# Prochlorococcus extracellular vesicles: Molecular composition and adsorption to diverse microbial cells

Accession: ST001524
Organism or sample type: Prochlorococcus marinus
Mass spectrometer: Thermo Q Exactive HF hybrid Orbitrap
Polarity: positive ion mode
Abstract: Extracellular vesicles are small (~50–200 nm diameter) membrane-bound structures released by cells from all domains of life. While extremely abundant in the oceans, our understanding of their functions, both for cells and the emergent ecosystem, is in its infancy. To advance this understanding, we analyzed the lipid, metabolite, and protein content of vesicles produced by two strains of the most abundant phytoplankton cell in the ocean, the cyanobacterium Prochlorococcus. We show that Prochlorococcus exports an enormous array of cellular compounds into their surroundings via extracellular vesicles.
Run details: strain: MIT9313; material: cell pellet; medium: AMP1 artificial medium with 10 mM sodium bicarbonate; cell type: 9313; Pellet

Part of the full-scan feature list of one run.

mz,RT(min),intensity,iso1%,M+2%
91.055,0.04,4.8e6,-,-
99.081,0.04,3.5e6,-,-
81.070,0.04,2.5e6,-,-
115.112,0.04,2.4e6,-,-
95.050,0.04,2.3e6,-,-
107.049,0.04,2.2e6,-,-
113.060,0.04,2.1e6,-,-
135.117,0.04,2.1e6,11,-
97.029,0.04,2.1e6,-,-
97.065,0.04,2.0e6,-,-
95.086,0.04,1.9e6,-,-
137.132,0.04,1.9e6,-,-
107.086,0.04,1.9e6,9,-
121.065,0.04,1.6e6,8,-
109.101,0.04,1.4e6,9,-
121.101,0.04,1.4e6,9,-
163.097,0.04,1.4e6,-,-
139.112,0.04,1.4e6,9,-
111.081,0.04,1.4e6,-,-
153.127,0.04,1.4e6,12,-
119.086,0.04,1.2e6,9,-
93.070,0.04,1.2e6,-,-
123.117,0.04,1.2e6,11,-
105.070,0.04,1.1e6,-,-
135.080,0.04,1.1e6,10,-
117.091,0.04,1.0e6,-,-
111.044,0.04,1.0e6,-,-
83.086,0.04,9.6e5,-,-
89.060,0.04,9.5e5,-,-
113.096,0.04,9.2e5,-,-
125.096,0.04,8.6e5,10,-
109.065,0.04,8.2e5,-,-
151.112,0.04,7.7e5,10,-
97.102,0.04,7.5e5,-,-
159.030,0.04,7.5e5,7,-
129.091,0.04,6.9e5,-,-
127.075,0.05,1.0e6,-,-
231.116,0.07,3.4e6,-,-
84.056,0.07,3.2e6,-,-
85.040,0.07,2.9e6,-,-
